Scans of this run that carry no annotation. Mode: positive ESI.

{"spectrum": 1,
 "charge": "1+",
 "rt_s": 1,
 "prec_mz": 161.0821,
 "masses": [52.0187, 54.0345, 67.0297, 68.0501, 69.0453, 78.9310, 79.0296, 92.0498, 93.0451, 95.0608, 96.0446, 107.0606, 108.0556, 111.0557, 119.0601, 120.0558, 121.0639, 133.0655, 134.0713, 136.0508, 146.0587, 161.0822],
 "heights": [25, 152, 45, 404, 58, 22, 136, 117, 675, 201, 235, 47, 49, 55, 218, 839, 324, 24, 215, 32, 26, 999]}

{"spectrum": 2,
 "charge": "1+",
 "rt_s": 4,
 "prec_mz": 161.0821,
 "masses": [54.0344, 64.0789, 66.0344, 67.0296, 68.0500, 69.0454, 79.0296, 92.0497, 93.0451, 94.0530, 95.0607, 96.0449, 107.0606, 108.0558, 111.0554, 119.0604, 120.0557, 121.0640, 133.0646, 134.0715, 137.0574, 161.0822],
 "heights": [145, 256, 45, 38, 333, 38, 124, 111, 587, 35, 186, 212, 36, 82, 47, 177, 748, 257, 31, 198, 24, 999]}

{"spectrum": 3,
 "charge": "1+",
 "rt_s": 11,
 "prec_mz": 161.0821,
 "masses": [54.0346, 66.0344, 67.0297, 68.0501, 69.0452, 79.0297, 92.0499, 93.0451, 94.0407, 95.0609, 96.0448, 107.0604, 108.0559, 110.0600, 111.0553, 119.0606, 120.0558, 121.0636, 134.0714, 136.0506, 144.0553, 161.0823],
 "heights": [141, 32, 42, 381, 91, 106, 104, 724, 33, 190, 278, 27, 39, 36, 101, 197, 903, 309, 215, 29, 38, 999]}

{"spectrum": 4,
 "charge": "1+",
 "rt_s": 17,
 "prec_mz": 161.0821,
 "masses": [54.0344, 57.0427, 66.0344, 67.0297, 68.0502, 79.0295, 84.9394, 92.0497, 93.0451, 95.0606, 96.0448, 105.0451, 107.0609, 108.0561, 111.0557, 119.0603, 120.0558, 121.0637, 134.0712, 161.0820],
 "heights": [157, 28, 30, 43, 391, 152, 26, 45, 572, 175, 228, 28, 34, 35, 40, 135, 748, 192, 182, 999]}

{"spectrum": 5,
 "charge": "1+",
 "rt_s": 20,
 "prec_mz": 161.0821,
 "masses": [52.0187, 54.0345, 64.9393, 64.9429, 67.0297, 68.0501, 69.0453, 78.0343, 79.0297, 92.0497, 93.0451, 94.0530, 95.0606, 96.0447, 107.0607, 108.0559, 111.0553, 119.0606, 120.0557, 121.0637, 134.0714, 161.0821],
 "heights": [28, 60, 59, 146, 55, 347, 56, 27, 134, 59, 633, 37, 230, 241, 40, 41, 112, 194, 793, 227, 170, 999]}

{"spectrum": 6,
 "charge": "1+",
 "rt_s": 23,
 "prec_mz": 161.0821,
 "masses": [54.0344, 64.9365, 64.9393, 64.9423, 67.0296, 68.0501, 69.0453, 78.0345, 79.0296, 92.0499, 93.0451, 95.0606, 96.0446, 107.0609, 108.0559, 111.0554, 119.0606, 120.0557, 121.0639, 134.0714, 136.0504, 161.0821],
 "heights": [120, 37, 36, 27, 75, 344, 70, 22, 148, 95, 704, 178, 228, 36, 44, 99, 198, 809, 326, 175, 27, 999]}

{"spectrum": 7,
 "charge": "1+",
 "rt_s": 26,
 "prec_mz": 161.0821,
 "masses": [54.0345, 66.0343, 67.0296, 68.0501, 69.0454, 79.0296, 92.0499, 93.0451, 94.0405, 95.0607, 96.0448, 105.0451, 107.0607, 108.0559, 111.0559, 119.0606, 120.0558, 121.0641, 134.0713, 136.0504, 161.0821],
 "heights": [131, 24, 35, 333, 73, 119, 96, 684, 26, 200, 223, 20, 79, 104, 34, 227, 794, 308, 168, 29, 999]}

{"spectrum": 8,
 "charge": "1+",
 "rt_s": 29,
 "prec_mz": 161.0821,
 "masses": [51.9315, 54.0345, 64.9645, 67.0296, 68.0500, 69.0452, 79.0296, 92.0500, 93.0451, 95.0608, 96.0448, 107.0608, 108.0556, 111.0556, 119.0605, 120.0558, 121.0639, 134.0715, 161.0821],
 "heights": [28, 146, 22, 40, 356, 31, 126, 52, 552, 194, 163, 45, 56, 112, 168, 773, 228, 170, 999]}

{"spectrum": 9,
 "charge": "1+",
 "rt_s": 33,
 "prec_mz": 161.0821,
 "masses": [54.0346, 56.0500, 59.9411, 67.0298, 68.0500, 69.0452, 79.0295, 80.0498, 85.8693, 92.0501, 93.0451, 94.0527, 95.0608, 96.0447, 106.8557, 111.0554, 119.0606, 120.0557, 121.0640, 134.0717, 161.0820],
 "heights": [69, 29, 28, 29, 306, 61, 69, 32, 26, 62, 716, 45, 167, 234, 26, 41, 139, 773, 268, 181, 999]}

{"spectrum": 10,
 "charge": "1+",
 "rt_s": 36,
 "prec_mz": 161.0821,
 "masses": [54.0345, 67.0296, 68.0500, 69.0454, 71.9238, 79.0295, 92.0497, 93.0450, 94.0404, 95.0605, 96.0446, 107.0609, 108.0560, 111.0555, 119.0605, 120.0557, 121.0640, 134.0716, 161.0822],
 "heights": [125, 69, 387, 56, 30, 115, 44, 678, 28, 205, 188, 40, 56, 31, 149, 859, 248, 158, 999]}

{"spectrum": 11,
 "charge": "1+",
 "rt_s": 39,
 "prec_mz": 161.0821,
 "masses": [54.0344, 68.0501, 69.0452, 79.0295, 92.0497, 93.0451, 94.0529, 95.0606, 96.0448, 107.0612, 108.0558, 111.0555, 119.0605, 120.0558, 121.0636, 134.0710, 144.0560, 161.0821],
 "heights": [174, 395, 49, 182, 105, 620, 37, 204, 246, 33, 67, 46, 183, 672, 246, 182, 46, 999]}

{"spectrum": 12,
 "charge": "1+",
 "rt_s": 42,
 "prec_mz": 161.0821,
 "masses": [54.0345, 57.0452, 66.0345, 67.0297, 68.0500, 69.0454, 79.0296, 92.0498, 93.0450, 95.0608, 96.0447, 107.0607, 108.0557, 111.0554, 119.0605, 120.0558, 121.0635, 134.0714, 161.0822],
 "heights": [78, 35, 53, 38, 383, 62, 171, 61, 685, 155, 230, 45, 86, 61, 82, 699, 231, 216, 999]}

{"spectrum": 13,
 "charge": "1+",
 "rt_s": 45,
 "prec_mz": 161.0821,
 "masses": [54.0344, 67.0298, 68.0501, 69.0451, 78.0346, 79.0295, 93.0451, 94.0401, 94.0531, 95.0606, 96.0447, 98.8876, 105.0447, 107.0607, 108.0558, 111.0555, 115.0377, 119.0605, 120.0558, 121.0633, 134.0718, 161.0822],
 "heights": [147, 116, 387, 62, 41, 139, 630, 45, 35, 189, 257, 34, 39, 60, 69, 63, 27, 284, 826, 205, 240, 999]}

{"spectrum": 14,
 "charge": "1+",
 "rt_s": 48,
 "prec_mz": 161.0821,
 "masses": [54.0345, 66.0345, 67.0296, 68.0501, 69.0453, 79.0295, 79.0421, 92.0498, 93.0451, 95.0607, 96.0446, 107.0606, 108.0561, 110.0602, 111.0555, 119.0604, 120.0559, 121.0638, 125.0825, 134.0715, 146.0586, 161.0822],
 "heights": [114, 25, 44, 292, 44, 99, 23, 85, 594, 187, 188, 40, 95, 34, 103, 153, 702, 293, 20, 203, 24, 999]}

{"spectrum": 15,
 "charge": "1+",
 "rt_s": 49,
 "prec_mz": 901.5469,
 "masses": [69.0702, 83.0857, 473.1908, 499.2110, 500.2101, 501.2339, 517.2214, 518.2265, 527.2058, 529.2215, 530.2252, 535.2325, 545.2164, 546.2197, 555.2008, 561.2112, 562.2167, 563.2261, 573.2108, 574.2139, 605.2368, 606.2391],
 "heights": [42, 28, 49, 252, 39, 44, 233, 59, 53, 237, 48, 56, 999, 219, 75, 29, 32, 47, 265, 58, 123, 28]}

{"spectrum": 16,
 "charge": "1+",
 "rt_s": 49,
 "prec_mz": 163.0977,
 "masses": [54.0345, 55.0379, 72.9376, 80.0371, 81.0451, 82.0530, 95.0606, 97.0761, 98.0711, 113.9637, 120.0558, 121.0633, 121.0760, 122.0477, 122.0713, 123.0787, 131.9742, 135.1039, 136.0867, 140.0817, 146.0712, 163.0975],
 "heights": [999, 24, 21, 26, 761, 42, 81, 30, 23, 109, 21, 97, 53, 22, 740, 50, 33, 22, 260, 77, 38, 728]}

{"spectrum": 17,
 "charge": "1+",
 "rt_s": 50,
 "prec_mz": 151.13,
 "masses": [61.0113, 62.0192, 68.9433, 69.9346, 70.9423, 70.9584, 72.9376, 87.9069, 90.9480, 102.9302, 105.9174, 108.0168, 109.0150, 110.0718, 111.0793, 117.9173, 120.9406, 128.9711, 135.9276, 138.9510, 146.9816, 151.1312],
 "heights": [999, 28, 41, 75, 33, 37, 189, 24, 81, 97, 76, 24, 79, 27, 58, 43, 410, 107, 240, 172, 133, 104]}

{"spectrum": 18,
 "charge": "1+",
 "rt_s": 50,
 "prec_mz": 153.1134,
 "masses": [63.0071, 70.9424, 70.9584, 71.9299, 72.9376, 79.0217, 88.9527, 89.9401, 90.9481, 101.0137, 109.0110, 111.9685, 112.9559, 112.9669, 113.9637, 123.0083, 129.9790, 130.9664, 143.0336, 148.9769, 153.1131],
 "heights": [29, 94, 22, 615, 316, 34, 30, 36, 103, 33, 65, 176, 68, 67, 35, 85, 48, 809, 33, 999, 21]}

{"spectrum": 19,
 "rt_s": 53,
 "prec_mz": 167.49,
 "masses": [61.0113, 62.0191, 62.9905, 71.9298, 72.9375, 78.0139, 79.0217, 89.9402, 90.9480, 102.9479, 110.0965, 114.9863, 115.9839, 116.9092, 123.9914, 134.9197, 134.9558, 141.0158, 143.9668, 150.9509, 152.9302, 157.0108],
 "heights": [196, 64, 176, 100, 94, 272, 535, 70, 172, 55, 56, 100, 81, 170, 62, 999, 111, 43, 52, 178, 291, 223]}

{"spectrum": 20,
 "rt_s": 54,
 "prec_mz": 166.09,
 "masses": [61.0113, 62.0191, 78.0139, 79.0217, 103.0546, 105.9809, 107.0493, 114.9863, 115.9641, 115.9841, 120.0809, 121.0843, 123.9915, 124.9897, 131.0489, 132.9244, 134.9197, 142.9669, 144.9879, 150.9509, 152.9303, 157.0109],
 "heights": [52, 270, 46, 500, 24, 55, 22, 617, 34, 56, 999, 47, 360, 32, 28, 39, 77, 246, 44, 253, 21, 93]}

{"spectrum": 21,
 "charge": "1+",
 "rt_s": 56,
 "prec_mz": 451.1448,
 "masses": [85.0289, 101.0599, 109.0284, 127.0389, 153.0181, 171.0289],
 "heights": [21, 27, 26, 79, 999, 139]}

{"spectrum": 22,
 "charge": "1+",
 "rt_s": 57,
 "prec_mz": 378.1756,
 "masses": [64.0312, 153.0185, 172.0685],
 "heights": [728, 999, 703]}

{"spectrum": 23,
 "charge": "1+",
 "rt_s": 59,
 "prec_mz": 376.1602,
 "masses": [61.0290, 69.0340, 81.0340, 85.0289, 91.0394, 97.0287, 99.0444, 107.0494, 109.0291, 119.0493, 127.0389, 135.0441, 137.0596, 145.0492, 147.0439, 148.0474, 149.0596, 151.0748, 167.0701, 179.0702, 203.0702, 225.8861],
 "heights": [26, 58, 28, 466, 48, 125, 26, 64, 39, 261, 104, 243, 242, 86, 999, 65, 245, 107, 474, 649, 21, 21]}

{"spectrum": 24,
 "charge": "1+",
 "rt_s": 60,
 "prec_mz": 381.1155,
 "masses": [70.0657, 73.9417, 159.1371, 237.9917, 280.0012, 284.7757, 293.0095, 329.1821, 332.3788, 381.1170],
 "heights": [999, 37, 46, 159, 69, 41, 52, 44, 46, 662]}

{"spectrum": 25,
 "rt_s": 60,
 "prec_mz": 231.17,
 "masses": [55.0549, 83.0496, 85.9801, 96.0812, 101.0600, 114.0915, 115.0948, 131.1179, 213.1596, 214.1438],
 "heights": [53, 21, 129, 22, 43, 999, 45, 197, 110, 57]}

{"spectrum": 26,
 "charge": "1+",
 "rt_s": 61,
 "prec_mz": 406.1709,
 "masses": [69.0341, 85.0287, 91.0388, 95.0494, 97.0287, 121.0645, 127.0393, 131.0494, 133.0283, 137.0595, 149.0598, 155.0701, 159.0444, 165.0546, 167.0705, 169.0500, 177.0545, 178.0578, 191.0697, 194.0574, 197.0806, 209.0808],
 "heights": [41, 288, 30, 29, 150, 46, 117, 28, 295, 55, 208, 30, 54, 533, 261, 170, 999, 47, 32, 40, 387, 360]}

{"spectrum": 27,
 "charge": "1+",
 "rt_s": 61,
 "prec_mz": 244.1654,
 "masses": [69.0705, 83.0496, 84.0560, 87.0445, 96.0810, 100.0760, 114.0552, 114.0915, 131.1178, 132.1015, 166.9955, 182.1176, 183.9689, 185.0057, 208.1443, 210.1124, 226.1548, 227.1575, 227.1763, 228.1241, 228.1590, 244.1655],
 "heights": [30, 22, 785, 25, 68, 61, 51, 691, 38, 24, 31, 39, 26, 40, 52, 73, 999, 67, 26, 25, 69, 300]}

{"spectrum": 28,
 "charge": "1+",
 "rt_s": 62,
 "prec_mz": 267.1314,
 "masses": [136.0155, 144.9467, 153.0997, 154.1031, 181.9659, 225.9559, 243.9662, 267.1314],
 "heights": [23, 50, 999, 38, 35, 58, 112, 486]}

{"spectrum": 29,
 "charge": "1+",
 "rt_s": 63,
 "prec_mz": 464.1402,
 "masses": [64.0208, 69.0342, 81.0340, 85.0291, 97.0287, 109.0285, 127.0389, 153.0181, 154.0214, 171.0287, 297.0604],
 "heights": [54, 26, 56, 31, 57, 57, 107, 999, 39, 142, 81]}

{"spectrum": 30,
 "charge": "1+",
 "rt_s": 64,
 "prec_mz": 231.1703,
 "masses": [55.0548, 85.0287, 85.9799, 86.0968, 101.0599, 114.0915, 115.0948, 131.1179, 212.1759, 213.1595, 213.1795, 214.1443],
 "heights": [42, 46, 30, 73, 26, 999, 54, 182, 96, 119, 27, 54]}

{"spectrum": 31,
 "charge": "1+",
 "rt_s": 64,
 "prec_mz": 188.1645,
 "masses": [55.0549, 63.9053, 83.0496, 101.0600, 102.0633, 114.0915, 129.0910, 130.0943, 188.1644],
 "heights": [73, 23, 53, 818, 22, 113, 999, 33, 542]}

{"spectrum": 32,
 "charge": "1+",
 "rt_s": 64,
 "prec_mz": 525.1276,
 "masses": [64.9562, 79.0217, 81.0340, 85.0284, 97.0286, 109.0287, 127.0393, 153.0180, 171.0288, 297.0608],
 "heights": [144, 711, 38, 36, 41, 44, 99, 999, 196, 110]}

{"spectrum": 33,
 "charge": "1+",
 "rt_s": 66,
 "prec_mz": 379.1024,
 "masses": [154.0622, 167.0701, 168.0735, 179.0339, 207.0287, 208.0967, 237.0555, 255.0646, 265.0492, 268.0348, 271.0594, 279.0286, 281.0440, 282.0509, 283.0596, 293.0434, 299.0552, 311.0547, 312.0596, 315.0848, 331.0814, 343.0809],
 "heights": [74, 999, 32, 78, 73, 40, 130, 137, 242, 33, 36, 35, 106, 80, 399, 132, 38, 940, 108, 56, 110, 302]}

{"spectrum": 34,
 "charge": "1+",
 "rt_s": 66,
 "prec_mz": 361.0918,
 "masses": [167.0701, 179.0341, 207.0288, 237.0543, 255.0649, 265.0493, 268.0365, 269.0433, 279.0288, 281.0444, 282.0511, 283.0596, 284.0634, 293.0440, 296.0310, 311.0547, 312.0598, 315.0861, 325.0705, 328.0576, 343.0811, 344.0845],
 "heights": [99, 27, 33, 120, 102, 245, 40, 36, 34, 73, 59, 402, 33, 114, 37, 999, 144, 25, 24, 53, 474, 56]}

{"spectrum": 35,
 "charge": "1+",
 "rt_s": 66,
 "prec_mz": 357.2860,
 "masses": [69.0703, 96.0811, 113.1075, 114.0915, 115.0948, 131.1179, 209.1647, 226.1913, 227.1752, 228.1787, 244.2017, 245.2058, 322.2487, 339.2751, 340.2589, 341.2613, 357.2858],
 "heights": [26, 156, 52, 944, 23, 320, 232, 87, 999, 60, 549, 37, 112, 131, 327, 31, 473]}

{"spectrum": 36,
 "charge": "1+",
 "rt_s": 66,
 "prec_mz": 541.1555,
 "masses": [117.0262, 153.0186, 167.0702, 197.0792, 207.0286, 226.0619, 265.9487, 266.9578, 278.9588, 283.0595, 311.0545, 331.0822, 343.0811, 344.0818, 379.2681, 387.0009, 398.0985, 421.2782],
 "heights": [58, 198, 968, 77, 63, 54, 66, 90, 60, 250, 803, 77, 999, 73, 60, 73, 51, 468]}

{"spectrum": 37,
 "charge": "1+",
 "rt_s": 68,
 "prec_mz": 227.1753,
 "masses": [55.0547, 61.0112, 64.0414, 69.0704, 79.0546, 96.0811, 97.0650, 97.0844, 112.0870, 113.1077, 114.0916, 115.0757, 139.0086, 150.9513, 165.0068, 167.0033, 167.0705, 209.1647, 210.1483, 210.1678, 227.1753],
 "heights": [6, 7, 44, 36, 20, 269, 15, 11, 6, 66, 208, 12, 6, 7, 6, 43, 20, 99, 6, 7, 999]}

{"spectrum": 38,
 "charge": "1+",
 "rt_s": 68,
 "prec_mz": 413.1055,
 "masses": [61.9895, 63.9596, 63.9634, 81.0341, 153.0183, 175.8509, 195.0301, 234.0350, 242.0426, 260.0490, 288.0444, 413.1054],
 "heights": [12, 53, 136, 14, 134, 11, 12, 16, 13, 25, 14, 999]}

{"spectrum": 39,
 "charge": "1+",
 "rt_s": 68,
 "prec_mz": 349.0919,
 "masses": [137.0596, 167.0339, 197.0589, 225.0540, 234.9902, 243.0636, 253.0501, 255.0648, 267.0645, 270.0529, 271.0612, 281.0443, 282.0489, 283.0583, 285.0751, 295.0594, 298.0474, 299.0538, 301.0702, 313.0705, 314.0737, 331.0813],
 "heights": [961, 83, 37, 79, 39, 39, 345, 103, 87, 48, 102, 999, 166, 34, 94, 196, 175, 48, 317, 568, 36, 40]}

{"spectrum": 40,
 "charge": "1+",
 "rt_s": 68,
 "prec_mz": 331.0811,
 "masses": [132.0445, 137.0596, 225.0540, 249.0533, 253.0492, 254.0531, 267.0652, 270.0522, 271.0594, 280.0357, 281.0443, 282.0495, 284.0677, 285.0758, 295.0598, 298.0466, 299.0516, 313.0705, 314.0736],
 "heights": [99, 79, 20, 35, 233, 22, 109, 61, 22, 20, 999, 163, 33, 70, 180, 130, 21, 915, 111]}

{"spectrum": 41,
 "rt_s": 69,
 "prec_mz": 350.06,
 "masses": [137.0596, 138.0628, 139.0390, 163.0382, 234.9895, 237.0285, 253.0496, 267.0650, 281.0440, 282.0491, 283.0556, 295.0601, 298.0483, 299.0534, 301.0711, 313.0699, 314.0741],
 "heights": [992, 54, 353, 56, 98, 74, 445, 95, 999, 401, 69, 126, 124, 83, 340, 553, 126]}

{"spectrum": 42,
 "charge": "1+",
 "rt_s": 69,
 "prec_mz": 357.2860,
 "masses": [69.0703, 96.0811, 113.1075, 114.0915, 115.0950, 131.1179, 132.0443, 209.1647, 210.1491, 226.1909, 227.1752, 228.1789, 244.2017, 245.2054, 322.2489, 339.2754, 340.2587, 341.2630, 357.2859],
 "heights": [28, 145, 49, 859, 28, 318, 78, 223, 24, 86, 999, 47, 548, 28, 120, 138, 334, 38, 527]}

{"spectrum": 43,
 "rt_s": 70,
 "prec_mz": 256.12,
 "masses": [55.9349, 58.0658, 61.0112, 72.9375, 76.0760, 89.9403, 90.9481, 97.0287, 133.9591, 134.9561, 150.9509, 152.9666, 168.9614, 178.9458, 181.0494, 182.0530, 196.9564, 225.0755],
 "heights": [23, 440, 21, 20, 21, 31, 42, 21, 23, 477, 393, 198, 91, 264, 999, 59, 160, 146]}

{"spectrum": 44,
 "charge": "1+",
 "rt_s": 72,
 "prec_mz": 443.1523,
 "masses": [84.0186, 95.0103, 96.0181, 112.0128, 113.0208, 153.0179, 161.9613, 185.0421, 191.9531, 201.0363, 202.0437, 203.0529, 206.0546, 207.0611, 243.0841, 249.0720, 259.0789, 281.0998, 383.1298, 412.1313, 413.1424, 443.1496],
 "heights": [24, 74, 21, 32, 127, 88, 17, 137, 77, 68, 27, 101, 554, 59, 21, 89, 188, 31, 28, 35, 108, 999]}

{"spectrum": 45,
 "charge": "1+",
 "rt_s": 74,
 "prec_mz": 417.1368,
 "masses": [70.0656, 153.0181, 317.0829, 341.0988, 359.0932, 360.1679, 417.1361],
 "heights": [18, 18, 10, 11, 60, 12, 999]}

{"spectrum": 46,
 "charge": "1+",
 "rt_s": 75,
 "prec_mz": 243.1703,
 "masses": [85.0652, 86.0685, 113.0599, 114.0636, 114.0915, 115.0948, 131.1178, 208.1330],
 "heights": [389, 37, 254, 39, 999, 137, 134, 24]}

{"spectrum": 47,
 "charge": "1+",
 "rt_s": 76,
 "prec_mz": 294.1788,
 "masses": [79.0213, 81.0338, 151.0387, 153.0185, 191.9538, 204.9615, 214.2266, 234.9881, 265.1524, 294.1784],
 "heights": [11, 15, 19, 19, 12, 20, 11, 138, 14, 999]}

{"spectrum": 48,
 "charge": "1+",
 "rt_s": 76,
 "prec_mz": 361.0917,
 "masses": [167.0702, 179.0337, 207.0287, 237.0542, 255.0647, 265.0493, 266.0529, 268.0359, 269.0433, 279.0269, 281.0438, 282.0515, 283.0597, 284.0644, 293.0441, 296.0309, 311.0546, 312.0596, 315.0877, 328.0579, 343.0808, 344.0847],
 "heights": [83, 29, 35, 125, 110, 226, 30, 36, 30, 38, 87, 68, 405, 36, 116, 37, 999, 168, 33, 40, 496, 53]}

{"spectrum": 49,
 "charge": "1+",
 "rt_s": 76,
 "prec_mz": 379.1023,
 "masses": [139.0387, 154.0622, 155.0660, 163.0390, 167.0342, 167.0700, 179.0350, 207.0289, 237.0542, 255.0648, 265.0493, 271.0599, 281.0437, 283.0589, 287.0552, 299.0560, 304.0586, 311.0546, 312.0596, 319.0804, 331.0807, 343.0801],
 "heights": [58, 673, 119, 55, 156, 999, 103, 120, 62, 61, 240, 48, 115, 407, 53, 48, 52, 762, 69, 50, 54, 369]}

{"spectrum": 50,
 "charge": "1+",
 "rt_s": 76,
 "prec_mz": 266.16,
 "masses": [72.0813, 89.1077, 145.0283, 146.0316, 177.0545, 178.0578, 248.1279],
 "heights": [57, 39, 207, 27, 999, 184, 31]}

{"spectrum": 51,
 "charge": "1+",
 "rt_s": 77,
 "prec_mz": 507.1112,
 "masses": [153.0174, 177.0158, 192.0033, 192.0391, 193.0464, 337.0513, 476.0931, 507.1103],
 "heights": [22, 80, 44, 999, 161, 63, 59, 212]}

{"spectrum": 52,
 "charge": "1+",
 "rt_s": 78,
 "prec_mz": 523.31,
 "masses": [64.9770, 64.9806, 153.0179, 165.8121, 177.0545, 265.1547, 369.2481, 447.1854],
 "heights": [221, 136, 91, 53, 999, 79, 59, 60]}

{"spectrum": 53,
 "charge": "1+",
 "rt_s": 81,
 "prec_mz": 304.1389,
 "masses": [60.0450, 61.0290, 63.8947, 69.0340, 69.0704, 71.0861, 81.0339, 85.0288, 86.0241, 97.0286, 97.0650, 99.0442, 103.0392, 109.0285, 114.0914, 127.0389, 142.0861, 156.1014, 184.0965, 185.0999, 208.0965, 250.1070],
 "heights": [94, 43, 65, 111, 251, 137, 66, 722, 56, 485, 47, 42, 86, 158, 179, 137, 999, 60, 932, 50, 188, 69]}

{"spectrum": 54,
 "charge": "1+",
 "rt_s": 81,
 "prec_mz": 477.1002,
 "masses": [124.9243, 153.0182, 162.0285, 192.0020, 315.0495, 337.0530, 425.3939, 470.1963, 477.0997],
 "heights": [36, 197, 491, 70, 363, 80, 38, 41, 999]}

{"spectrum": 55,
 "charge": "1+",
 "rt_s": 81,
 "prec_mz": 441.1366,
 "masses": [69.0342, 126.0546, 153.0177, 159.0632, 177.0544, 194.1552, 285.1890, 301.9807, 375.6999, 441.1357],
 "heights": [10, 15, 51, 10, 9, 9, 11, 10, 10, 999]}

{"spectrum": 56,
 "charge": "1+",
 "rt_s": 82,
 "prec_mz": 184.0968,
 "masses": [58.0294, 60.0451, 69.0705, 70.0737, 71.0861, 86.0241, 97.0651, 123.0443, 138.0913, 156.1020, 184.0967],
 "heights": [33, 175, 999, 27, 50, 201, 64, 20, 73, 53, 245]}

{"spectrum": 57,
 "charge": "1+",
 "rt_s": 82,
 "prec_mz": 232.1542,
 "masses": [55.0549, 69.0705, 83.0496, 96.0812, 101.0600, 114.0915, 115.0756, 115.0948, 132.1019, 214.1436, 215.1469],
 "heights": [51, 35, 24, 47, 47, 999, 38, 43, 195, 265, 24]}

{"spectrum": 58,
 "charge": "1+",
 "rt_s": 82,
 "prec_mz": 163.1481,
 "masses": [55.0549, 69.0705, 79.0547, 81.0703, 83.0860, 84.9601, 93.0702, 95.0859, 107.0858, 108.0890, 117.0337, 121.1013, 131.0492, 135.0440, 135.1168, 145.0284, 163.1480],
 "heights": [31, 184, 68, 251, 65, 185, 301, 223, 999, 46, 30, 315, 28, 82, 167, 44, 926]}

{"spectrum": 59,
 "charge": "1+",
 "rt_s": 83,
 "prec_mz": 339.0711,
 "masses": [145.0286, 147.0439, 163.0388, 177.0183, 177.0546, 178.0579, 203.0338, 204.0372, 205.0493, 215.0338, 229.0489, 231.0287, 233.0441, 261.0390, 279.0498],
 "heights": [25, 63, 277, 31, 70, 38, 999, 70, 49, 43, 29, 121, 26, 53, 49]}

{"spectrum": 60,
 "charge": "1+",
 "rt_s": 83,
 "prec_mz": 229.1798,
 "masses": [69.0705, 81.0704, 85.0652, 93.0703, 95.0858, 99.0808, 105.0702, 107.0858, 109.1014, 119.0856, 121.1013, 123.1172, 133.1012, 135.1168, 137.0961, 149.1324, 163.1481, 164.1518, 175.1480, 181.1584, 193.1589, 211.1696],
 "heights": [74, 259, 92, 209, 289, 569, 149, 456, 132, 393, 187, 109, 676, 458, 123, 79, 999, 108, 492, 90, 191, 105]}

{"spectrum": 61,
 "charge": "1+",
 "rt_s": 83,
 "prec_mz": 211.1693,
 "masses": [67.0548, 69.0704, 81.0704, 83.0497, 85.0653, 93.0703, 95.0495, 95.0859, 99.0808, 105.0701, 107.0859, 109.1014, 119.0857, 121.1013, 123.1170, 133.1012, 135.1168, 137.0960, 163.1481, 175.1481, 193.1587, 211.1690],
 "heights": [206, 145, 347, 174, 187, 290, 408, 723, 999, 249, 490, 520, 615, 218, 163, 854, 746, 420, 343, 645, 471, 276]}

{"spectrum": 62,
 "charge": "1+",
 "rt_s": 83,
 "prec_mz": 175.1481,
 "masses": [55.0550, 64.0510, 67.0549, 69.0706, 81.0704, 83.0862, 91.0547, 93.0703, 95.0860, 105.0703, 107.0859, 119.0858, 120.0888, 133.1013, 134.1048, 145.1009, 147.1170, 160.1252, 173.1325, 175.1482],
 "heights": [40, 36, 18, 85, 186, 27, 48, 63, 131, 236, 91, 612, 28, 843, 36, 20, 170, 22, 18, 999]}

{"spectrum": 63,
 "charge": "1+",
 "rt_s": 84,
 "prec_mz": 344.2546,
 "masses": [69.0705, 96.0812, 114.0916, 115.0951, 131.1180, 214.1436, 227.1755, 228.1593, 244.2020, 326.2439, 327.2266],
 "heights": [21, 55, 999, 29, 178, 34, 339, 123, 133, 153, 109]}

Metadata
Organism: Euphorbiaceae
Acquired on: Q-Exactive Plus
Preparation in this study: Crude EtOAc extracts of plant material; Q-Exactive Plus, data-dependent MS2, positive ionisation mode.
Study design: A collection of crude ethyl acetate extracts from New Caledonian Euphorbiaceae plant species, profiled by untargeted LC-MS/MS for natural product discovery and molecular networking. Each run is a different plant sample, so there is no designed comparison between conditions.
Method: Q-Exactive Plus, ddMS2, positive mode
Material: plant crude extract
Extract: ethyl acetate
Setting: New Caledonia
Study: New Caledonian Euphorbiaceae part1
Keywords: euphorbiaceae, new-caledonia
